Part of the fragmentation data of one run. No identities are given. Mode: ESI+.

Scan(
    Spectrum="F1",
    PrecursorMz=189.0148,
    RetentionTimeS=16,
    mz=[189.0154,171.1471,161.0254,144.1395,137.9948,127.0602,124.0403,124.0221,122.9249,119.0217,104.0086],
    RelativeIntensity=[999,82,42,90,34,82,42,42,178,50,42]
)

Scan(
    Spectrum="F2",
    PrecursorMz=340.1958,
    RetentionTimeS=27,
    mz=[338.1838,338.1415,337.0343,315.0260,293.1446,287.0597,269.1337,262.1165,226.9646,225.0795,203.1402,162.0813,162.0597,159.0327,158.9116,146.9701,136.0690,132.1013,125.0705,121.0228,98.9743,86.0981,86.0824],
    RelativeIntensity=[49,47,40,34,31,30,40,40,39,30,31,64,38,115,31,36,36,999,39,30,36,141,34]
)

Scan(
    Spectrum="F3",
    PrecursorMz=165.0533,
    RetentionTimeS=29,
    mz=[165.0522,162.0018,151.0441,147.0413,146.0215,142.0365,136.9553,130.0831,125.9832,125.0500,123.1244,123.0445,121.0669,120.0832,120.0581,119.0498,118.9446,114.0714,95.0474,91.0557,86.1002,84.9602,84.0811,82.0632],
    RelativeIntensity=[752,93,129,465,73,85,101,101,89,138,49,999,214,239,81,77,121,121,150,129,125,158,186,81]
)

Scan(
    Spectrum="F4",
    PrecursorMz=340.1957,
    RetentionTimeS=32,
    mz=[338.1844,332.1767,321.0727,319.1510,311.1675,311.0616,296.9987,296.1105,288.0511,274.0868,272.9752,270.9961,269.1069,266.0930,265.1495,255.1165,254.9951,251.1273,251.0978,248.0634,242.0388,239.0273,232.9993,232.1384,212.0870,188.0880,162.0735,161.0150,159.1139,156.0639,145.0991,140.0366,134.0574,133.1042,132.0993,86.0983],
    RelativeIntensity=[115,32,54,33,37,80,40,34,33,49,34,40,38,32,44,36,36,32,40,43,58,30,30,41,37,38,59,34,30,33,34,33,38,77,999,235]
)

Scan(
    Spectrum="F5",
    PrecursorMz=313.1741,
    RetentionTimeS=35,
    mz=[311.2979,311.1579,301.1489,297.1448,296.1112,294.0924,278.0963,276.0766,268.1238,266.2585,265.2485,258.0686,250.1057,247.2383,226.1003,194.0980,183.0807,182.0795,166.0565,165.0548,165.0100,163.0111,143.0176,136.0759,133.0986,133.0334,132.1035,129.1039,123.0460,119.0472,111.1189,110.0700,109.1015,107.0851,97.1035,86.0991],
    RelativeIntensity=[309,166,157,129,553,470,304,138,170,331,304,161,258,143,189,152,318,999,216,345,124,129,152,603,258,152,782,134,216,207,387,152,230,134,143,235]
)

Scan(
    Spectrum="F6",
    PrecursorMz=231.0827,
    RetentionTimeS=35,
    mz=[231.0815,228.1675,212.1293,209.0907,207.0137,202.1177,188.0970,187.0819,162.9678,160.0330,158.0983,157.0564,155.0211,146.0641,142.0325,141.9594,132.1014,131.9697,129.1005,129.0816,124.0394,118.0804,117.0747,115.0390,113.0715,100.0799,89.0621,86.0979],
    RelativeIntensity=[999,67,130,95,103,111,158,138,79,126,103,103,103,91,55,67,726,118,95,103,107,99,118,134,87,197,99,225]
)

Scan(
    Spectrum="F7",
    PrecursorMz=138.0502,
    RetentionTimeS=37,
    mz=[138.0476,136.0734,129.0279,121.0641,121.0430,119.0363,98.9745],
    RelativeIntensity=[999,168,160,184,192,392,184]
)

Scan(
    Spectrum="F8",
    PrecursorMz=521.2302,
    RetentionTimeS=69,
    mz=[519.2776,519.1796,482.9732,402.6925,365.0856,275.0730,273.0995,272.1079,258.1480,252.1042,225.1199,166.0847,163.0267,159.0232,152.0600,137.0426,136.0622],
    RelativeIntensity=[41,38,33,34,37,102,34,999,35,57,38,139,33,44,49,67,74]
)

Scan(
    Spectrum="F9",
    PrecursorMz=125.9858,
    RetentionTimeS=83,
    mz=[115.0094,109.0288,102.9703,99.0046,97.0315,84.9602],
    RelativeIntensity=[64,131,104,58,49,999]
)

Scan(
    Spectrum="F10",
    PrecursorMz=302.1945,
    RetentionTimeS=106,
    mz=[302.1954,300.6783,300.1929,300.1357,293.1801,292.1580,268.1449,250.1517,244.1616,229.1366,219.1239,213.1560,211.1421,201.1223,190.9913,188.1135,187.1064,186.0846,185.1578,184.1725,175.1206,173.0924,159.1118,155.1175,147.1136,147.0739,145.0925,130.0880,129.1051,127.0901,123.1165,116.0691,102.0920,101.0683,87.0984,86.0993],
    RelativeIntensity=[999,87,205,104,46,54,40,64,56,42,35,56,91,35,46,66,639,40,44,47,89,47,288,68,88,43,40,52,62,49,51,60,361,63,74,125]
)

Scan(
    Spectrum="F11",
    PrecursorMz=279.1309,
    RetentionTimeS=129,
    mz=[279.1334,277.1141,274.7868,262.1486,261.8200,250.1598,240.1335,239.1396,234.1465,229.0723,227.1384,219.1086,218.0237,216.1354,201.1111,199.1826,185.1641,180.0957,180.0632,176.1041,175.1163,173.1286,170.0567,163.0848,158.1137,143.1162,136.0763,129.1049,126.0598,120.0803,118.0665,116.0680,110.0736,88.0934,86.0989,84.0804],
    RelativeIntensity=[999,232,188,183,262,173,223,193,257,188,183,193,218,302,272,292,223,297,213,267,213,336,242,242,173,247,282,252,168,292,317,173,460,213,188,381]
)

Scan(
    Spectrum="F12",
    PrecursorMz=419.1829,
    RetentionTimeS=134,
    mz=[417.2380,417.2087,417.1278,416.7189,408.7141,399.2141,340.2302,339.2263,321.2116,302.1599,286.1351,276.1962,275.2131,270.1400,258.1812,231.1600,228.1452,226.1280,219.1382,213.1252,210.1238,203.0612,201.1249,198.0712,196.0973,188.0689,187.1033,184.1222,178.1341,175.1204,174.0871,173.1290,173.0907,159.0758,147.1131,130.0842],
    RelativeIntensity=[284,147,57,78,98,118,152,999,145,74,113,255,160,140,109,60,60,61,64,94,74,67,63,54,65,66,65,77,58,59,87,96,107,104,93,124]
)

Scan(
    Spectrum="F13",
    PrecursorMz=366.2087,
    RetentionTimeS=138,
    mz=[366.2091,364.6923,364.1994,364.1538,363.7246,356.6969,349.1743,348.1237,347.2301,347.1732,347.1183,295.1602,267.0980,255.1483,252.1280,235.1170,231.1671,229.1489,225.1239,213.1166,207.1127,201.1275,199.1144,195.0743,183.1165,175.1162,173.1267,171.1084,164.0695,158.0918,143.0835,136.0748,120.0791,116.0704,110.0709,86.0979],
    RelativeIntensity=[999,140,358,130,130,188,122,185,130,159,183,143,215,185,135,604,175,262,204,127,244,170,132,125,164,140,151,191,162,130,119,480,392,188,382,254]
)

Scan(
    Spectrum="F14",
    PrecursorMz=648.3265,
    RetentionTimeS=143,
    mz=[648.3273,646.3092,645.3636,468.2352,454.2306,409.2119,400.2453,392.1942,391.1558,357.1947,341.1438,324.2009,319.1847,317.1286,315.1281,314.1643,299.1217,281.1048,265.1163,257.1635,233.1409,232.1379,231.1317,225.1226,216.0920,214.1218,213.1243,187.1425,187.1031,186.1225,186.0919,180.0674,173.0885,136.0754,128.8833,84.0478],
    RelativeIntensity=[235,126,128,50,51,53,69,60,52,67,50,52,54,106,53,77,375,83,73,74,142,191,999,66,63,66,158,55,67,50,49,49,56,63,72,52]
)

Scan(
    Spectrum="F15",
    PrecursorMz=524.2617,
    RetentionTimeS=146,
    mz=[524.2591,522.2907,522.2382,521.2885,507.2385,506.2351,506.1706,488.2283,475.1991,409.2319,409.2004,407.2105,390.1875,381.2142,373.1781,363.1797,345.1793,325.1504,315.1538,300.1703,261.1233,244.1158,228.1345,226.1049,217.1294,214.1241,213.1296,208.0970,203.0988,202.1309,196.0965,190.0846,181.1291,181.1030,143.1138,116.0731],
    RelativeIntensity=[999,192,163,130,64,62,57,83,57,72,116,55,69,239,76,79,143,90,101,62,71,190,69,117,77,65,65,57,72,58,90,125,73,73,55,194]
)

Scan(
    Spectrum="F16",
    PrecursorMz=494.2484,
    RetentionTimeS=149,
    mz=[494.2469,492.2636,491.7403,491.2378,491.1982,485.2363,478.2653,476.2592,467.2644,440.2125,407.1774,379.1985,362.1693,345.1800,343.1658,287.0838,279.1291,277.1543,271.1169,263.1344,245.1222,220.1077,215.1373,215.1122,214.1055,213.0904,196.0938,187.1085,178.0819,173.1246,150.0619,136.0790,129.1023,120.0773,116.0710,86.0969],
    RelativeIntensity=[999,155,73,54,83,59,81,56,58,78,56,54,74,92,56,54,151,78,55,105,69,59,70,57,161,60,174,90,184,65,54,78,94,63,133,66]
)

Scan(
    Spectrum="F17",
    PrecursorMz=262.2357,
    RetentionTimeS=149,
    mz=[262.2332,254.1088,251.1607,250.1414,245.8101,244.1105,235.1124,230.0881,223.1527,213.1574,211.0918,203.0821,181.1107,176.1318,175.1206,172.0753,161.0936,158.0749,155.0788,150.0482,141.1293,140.0674,133.0543,132.1030,129.0673,120.0856,116.0707,109.0963,105.0013,102.0359,86.0974],
    RelativeIntensity=[999,42,58,48,53,52,70,43,72,40,68,68,62,50,60,94,77,77,45,45,42,48,45,48,40,65,45,47,40,40,62]
)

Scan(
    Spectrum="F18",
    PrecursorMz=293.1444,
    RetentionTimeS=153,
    mz=[293.1403,291.1899,291.0799,286.8426,284.8446,282.1190,275.1654,274.1209,272.1140,262.1115,249.1523,248.1048,213.1616,211.1421,201.1220,199.1793,196.0881,196.0272,193.1402,180.0613,175.1149,165.1054,155.1106,148.1157,148.0894,145.0673,143.1145,130.0858,129.1003,117.0726,116.0701,112.0899,110.0705,104.0509,86.0956,84.0802],
    RelativeIntensity=[999,183,188,153,170,166,179,170,153,153,157,148,153,270,179,209,183,144,301,353,153,288,144,144,166,227,275,288,310,205,222,201,227,153,537,432]
)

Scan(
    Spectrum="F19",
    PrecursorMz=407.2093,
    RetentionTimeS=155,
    mz=[407.2115,405.2371,405.1851,404.1468,398.6984,398.1999,391.1907,339.1727,300.1716,294.1793,293.1131,277.7692,274.1227,253.1415,248.1118,247.1129,246.1225,219.1369,215.0999,211.1096,205.1033,202.0838,185.1646,175.0704,167.1043,150.0988,147.1123,138.0964,136.0755,130.0887,129.1036,120.0798,116.0710,109.0306,86.0986,84.0823],
    RelativeIntensity=[999,210,420,240,515,709,221,233,221,679,221,202,206,191,248,278,397,198,195,240,191,210,198,233,378,233,530,214,526,389,393,610,267,206,275,511]
)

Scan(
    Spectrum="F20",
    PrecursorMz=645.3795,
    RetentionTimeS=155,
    mz=[645.3809,643.6243,643.3954,643.3276,642.3531,642.2996,545.2245,480.3150,443.2234,402.2461,385.2429,367.2339,362.2031,357.2486,339.2419,337.1567,314.1672,273.1591,272.1612,268.1641,261.1411,254.1440,245.1631,244.1661,244.0927,240.1750,227.1420,215.1344,213.1238,203.1037,187.1392,183.1506,171.1100,155.0779,138.0526,86.0988],
    RelativeIntensity=[999,73,76,137,115,132,78,69,84,78,162,80,154,120,89,92,150,83,341,70,132,291,76,76,72,120,76,80,83,72,83,75,291,70,70,128]
)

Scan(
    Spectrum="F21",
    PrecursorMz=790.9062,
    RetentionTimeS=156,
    mz=[790.8986,789.4000,788.4816,788.4003,788.3609,787.2988,781.3958,717.4072,672.2496,630.2661,616.3127,547.2769,527.3135,510.3152,447.2274,447.1870,384.1888,320.2988,317.1336,300.1222,299.1214,281.1128,233.1417,232.1321,231.1322,221.0865,215.1371,213.1214,197.1292,181.0483,177.0987,171.0724,169.1164,156.0651,136.0759,134.0597],
    RelativeIntensity=[204,101,73,64,61,72,59,64,61,111,69,73,62,63,59,74,59,61,163,75,452,79,73,111,999,95,85,122,87,58,78,58,58,224,92,153]
)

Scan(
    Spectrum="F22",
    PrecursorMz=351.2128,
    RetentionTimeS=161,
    mz=[349.1748,349.1374,344.1703,335.1918,335.1453,334.2043,333.2028,333.1753,332.1885,331.1788,314.1746,313.1812,311.1937,306.2233,305.2092,305.1427,295.1658,287.1959,283.1669,250.1597,243.1448,237.1237,209.1341,202.1053,175.1156,173.1293,173.0917,170.1183,170.0582,162.0775,161.0950,143.0862,142.0835,129.1006,116.0726,110.0746],
    RelativeIntensity=[463,582,331,397,357,370,648,337,476,357,430,417,344,317,953,364,470,529,331,317,370,357,728,384,503,364,483,311,470,350,337,357,370,655,999,364]
)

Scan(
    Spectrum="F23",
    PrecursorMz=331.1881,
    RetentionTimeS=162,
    mz=[331.1883,329.2096,329.1727,314.1831,313.1762,312.1667,311.1582,297.1989,296.1658,295.1638,287.1977,269.1874,267.1737,266.1604,265.1559,251.1733,249.1593,240.1553,239.1770,237.1283,221.1294,219.1163,211.1415,209.1304,199.1106,197.1320,195.1053,181.0995,173.0940,169.0986,155.0834,145.1006,131.0843,130.0873,129.1003,86.0968],
    RelativeIntensity=[999,117,147,85,176,81,140,79,99,123,122,111,186,95,204,82,118,75,132,65,72,68,70,179,72,65,88,80,67,84,66,69,68,64,99,126]
)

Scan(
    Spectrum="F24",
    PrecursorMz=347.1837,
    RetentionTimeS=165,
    mz=[345.1801,331.2236,331.1200,329.2028,329.1659,329.1023,311.1621,286.2006,284.1813,283.1653,271.1991,267.1650,249.1621,223.1457,216.1458,215.1403,215.0736,212.1071,209.1268,208.1202,207.1174,203.0991,199.1480,193.0948,185.1304,175.1123,159.1154,157.1004,146.0638,145.1000,136.0683,127.0902,123.0759,120.0779,116.0701,86.0957],
    RelativeIntensity=[525,475,566,999,650,466,741,416,483,574,783,466,391,400,441,508,458,475,683,500,466,525,450,525,616,500,416,383,383,441,541,400,508,475,558,408]
)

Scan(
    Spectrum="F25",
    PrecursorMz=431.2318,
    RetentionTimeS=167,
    mz=[431.2348,429.2780,429.2296,429.1645,428.8818,423.1931,372.6875,348.1713,347.1738,335.1655,326.2208,319.1522,316.1631,299.2131,263.1420,231.1696,230.1596,229.1546,217.0882,215.1130,200.1322,183.1513,169.0970,149.0712,144.0761,143.1152,142.0775,141.1007,136.0782,132.1077,129.1011,125.0675,121.0820,120.0824,116.0700,86.0983],
    RelativeIntensity=[999,307,353,230,312,230,230,262,217,208,221,262,868,244,289,221,289,285,203,407,217,221,800,221,375,393,217,534,380,249,547,226,402,389,515,995]
)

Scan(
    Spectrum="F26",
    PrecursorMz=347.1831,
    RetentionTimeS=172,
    mz=[347.1848,345.1909,345.1317,341.6837,338.1323,320.1994,311.1617,301.1674,285.1084,281.1534,273.1805,245.1346,243.1367,235.1473,219.1135,215.0446,213.1258,201.1224,187.0469,174.1329,173.1267,171.1142,163.0755,159.0783,155.0838,149.0614,147.1129,147.0860,145.0683,143.0853,133.1030,129.0990,120.0810,117.0712,116.0721,86.0958],
    RelativeIntensity=[999,103,39,52,52,43,42,52,60,75,40,42,44,46,39,38,48,84,128,79,51,71,68,101,54,39,44,38,95,72,38,42,61,48,54,137]
)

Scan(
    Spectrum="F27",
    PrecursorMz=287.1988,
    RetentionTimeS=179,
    mz=[287.2006,285.1534,269.1919,269.1615,265.0936,251.1724,243.1690,242.1953,241.1913,239.1758,235.1550,233.1444,226.1751,225.1656,224.7474,223.1389,221.0207,212.0666,211.1510,189.0874,185.0602,183.1200,157.1027,148.1094,145.0988,143.0845,138.1279,136.0768,129.0994,129.0672,120.0801,119.0812,116.0660,110.0688,107.0837,97.0636],
    RelativeIntensity=[999,129,435,118,137,192,104,140,348,96,93,101,115,123,90,112,88,96,110,115,85,99,93,85,115,134,82,118,123,90,205,131,178,123,142,79]
)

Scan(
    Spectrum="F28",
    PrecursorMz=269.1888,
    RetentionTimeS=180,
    mz=[269.1892,257.1820,251.1837,250.0883,247.1069,243.7692,242.1975,241.1959,239.0887,225.1634,225.0639,221.1362,218.0848,216.1146,207.1676,199.1122,197.1335,185.1313,172.1033,155.0841,147.1142,146.1652,145.1008,143.0824,141.0690,131.0863,125.0983,121.1003,118.0605,86.0967,84.0799,81.0702],
    RelativeIntensity=[999,42,62,69,95,50,54,158,50,60,48,45,50,56,48,41,62,62,45,71,53,42,65,81,98,77,47,42,51,83,47,45]
)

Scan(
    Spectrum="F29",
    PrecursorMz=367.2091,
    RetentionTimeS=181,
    mz=[367.2108,365.6917,365.2339,365.1927,351.2031,349.1962,348.1861,347.1835,335.6940,332.1644,331.1868,331.1536,329.1675,311.1597,274.1818,253.1523,239.1787,235.1432,227.1760,225.1256,223.1450,213.1628,185.0903,183.1144,167.0727,166.0842,159.1150,157.1004,154.0755,151.0202,140.0688,120.0785,116.0677,110.0700,99.0801,86.0980],
    RelativeIntensity=[841,241,221,448,241,856,413,999,231,251,630,246,241,226,256,290,300,246,251,207,384,266,271,344,276,551,226,340,226,212,350,458,443,472,217,541]
)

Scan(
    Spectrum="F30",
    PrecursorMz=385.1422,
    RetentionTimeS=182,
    mz=[383.2043,304.1724,303.1682,181.1038,180.1005,124.0746],
    RelativeIntensity=[42,183,999,102,860,65]
)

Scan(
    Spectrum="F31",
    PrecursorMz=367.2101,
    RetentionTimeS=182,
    mz=[367.2103,365.6913,365.1939,365.1582,362.4288,353.1967,349.1985,348.1913,347.1799,331.1885,303.1978,301.1771,289.1285,285.1837,263.1396,257.1859,231.0948,227.1792,225.9083,221.1322,211.1151,183.1181,173.0961,161.0576,155.0833,147.1141,141.0720,140.0671,136.0757,133.1018,131.0869,129.1012,120.0800,116.0699,110.0717,86.0976],
    RelativeIntensity=[999,164,342,178,161,196,400,239,396,518,332,232,175,200,193,221,189,168,157,246,239,225,203,196,196,164,203,471,171,157,161,300,435,221,407,250]
)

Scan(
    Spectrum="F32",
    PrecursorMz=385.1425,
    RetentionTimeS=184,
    mz=[383.1983,331.1609,305.1732,304.1712,303.1673,273.1263,245.1284,181.1023,180.1005,126.0536,124.0747,121.0838,120.0795,116.0696,86.0989],
    RelativeIntensity=[48,34,34,203,999,71,68,60,847,77,154,34,50,162,67]
)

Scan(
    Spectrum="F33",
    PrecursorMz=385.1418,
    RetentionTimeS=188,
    mz=[383.2056,304.1718,303.1693,181.1045,180.1009,126.0555,124.0753,120.0814,116.0703],
    RelativeIntensity=[30,120,737,88,999,35,188,72,49]
)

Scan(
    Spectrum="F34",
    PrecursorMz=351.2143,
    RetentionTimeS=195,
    mz=[351.2178,349.1989,333.2094,332.2092,331.1855,317.2088,315.1905,313.1863,305.2074,303.1931,287.1934,273.1835,272.2097,272.1553,271.2011,269.1863,268.1744,267.1707,254.1931,215.1755,211.1112,209.1300,201.1645,199.1756,183.1152,175.1080,173.0945,169.0731,161.0942,149.0761,136.0777,131.0849,130.0647,120.0850,116.0703,86.0970],
    RelativeIntensity=[999,577,522,245,545,300,718,481,468,363,309,291,481,259,291,359,340,577,390,245,268,281,404,250,322,241,272,250,331,254,295,254,286,390,340,468]
)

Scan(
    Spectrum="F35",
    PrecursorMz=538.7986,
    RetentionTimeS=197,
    mz=[538.8041,537.1838,536.7782,536.3494,536.2686,533.3079,481.2124,454.2278,433.7243,433.2216,432.7219,432.6738,420.8935,407.0524,366.1993,359.1928,261.1284,233.1296,225.1539,217.1364,213.1584,213.1261,195.1105,185.1640,185.1026,180.1055,175.1210,171.1114,147.1146,147.0773,136.0781,130.0885,120.0804,116.0727,107.0504,86.0980],
    RelativeIntensity=[138,64,64,82,150,73,73,77,110,145,999,116,77,82,62,77,74,172,70,94,201,70,71,170,77,67,85,73,112,67,164,62,260,68,81,99]
)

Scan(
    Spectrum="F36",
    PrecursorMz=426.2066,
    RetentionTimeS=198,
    mz=[424.1843,424.1388,409.1982,407.2506,381.0695,375.2231,371.2513,333.2248,328.1416,327.1157,312.0977,309.1887,306.1864,305.1835,294.1511,291.1879,261.1506,229.1571,229.1272,226.1177,215.1473,213.1254,201.1209,197.1312,181.1028,180.1004,173.1308,165.0975,138.0684,133.0986,129.1032,124.0788,120.0773,116.0684,86.0975],
    RelativeIntensity=[266,42,41,32,33,36,48,39,30,30,34,31,97,419,31,33,31,36,30,30,38,32,60,40,119,999,69,33,36,34,45,33,50,80,95]
)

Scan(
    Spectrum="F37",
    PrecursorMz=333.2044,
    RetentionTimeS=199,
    mz=[333.2081,331.1899,319.1285,316.8472,315.1982,313.1769,299.1907,299.1622,295.1626,287.1936,285.7819,274.2271,271.1999,270.1624,269.1846,268.1813,267.1745,254.1705,252.1726,251.1790,239.1733,232.9415,230.1449,229.1252,213.0527,175.1086,173.0957,172.1230,163.1062,159.1178,159.0800,152.1127,145.0862,133.1007,129.1017,129.0697],
    RelativeIntensity=[999,563,397,230,632,191,260,289,255,480,206,191,323,191,367,186,289,211,220,367,215,196,191,318,255,211,191,201,191,240,196,201,274,215,323,225]
)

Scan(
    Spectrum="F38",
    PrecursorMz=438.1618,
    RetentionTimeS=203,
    mz=[438.1620,436.2577,436.1734,432.2514,420.1559,419.2042,376.1624,342.1104,331.2026,329.1643,324.2249,323.0938,308.1369,307.1018,304.2023,291.1925,279.1087,242.1438,229.1545,211.1426,201.1285,200.1408,183.1467,180.1031,167.0737,159.1104,159.0926,157.1342,148.1104,135.0782,129.1028,116.0690,114.0562,110.0671,86.0978,84.0833],
    RelativeIntensity=[999,144,115,61,134,106,106,57,62,57,59,113,54,145,63,63,131,58,62,190,58,59,110,101,55,54,63,66,57,70,54,95,61,52,195,113]
)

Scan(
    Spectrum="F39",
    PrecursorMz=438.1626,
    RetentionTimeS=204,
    mz=[438.1610,436.2445,436.1832,435.2320,431.7025,423.2239,422.2669,421.2591,420.1460,400.7178,351.1181,341.1078,326.2100,324.2228,323.0978,305.1793,303.1671,295.1480,293.1486,291.1810,279.1170,269.1866,211.1417,201.1222,194.0588,191.1098,183.1466,180.1013,143.1124,139.0712,136.0707,129.1013,120.0819,116.0672,98.0605,85.0656],
    RelativeIntensity=[999,121,41,53,44,47,43,58,164,54,55,71,79,79,86,54,51,42,42,43,84,41,95,86,60,53,93,149,47,60,62,88,54,50,49,42]
)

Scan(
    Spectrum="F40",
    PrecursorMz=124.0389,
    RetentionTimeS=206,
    mz=[124.0393,96.0468],
    RelativeIntensity=[999,46]
)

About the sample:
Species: Mus musculus
Instrument: maXis
Preparation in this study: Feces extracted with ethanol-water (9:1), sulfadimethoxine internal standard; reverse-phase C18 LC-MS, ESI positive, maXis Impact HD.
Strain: FVB
Health: FVB, NASH driven HCC, no IgA
Treatment: high-fat diet
Antibiotics: none
Extract: ethanol-water (9:1)
Material: feces
Time: 5 months
Genotype: Iga knockout
Method: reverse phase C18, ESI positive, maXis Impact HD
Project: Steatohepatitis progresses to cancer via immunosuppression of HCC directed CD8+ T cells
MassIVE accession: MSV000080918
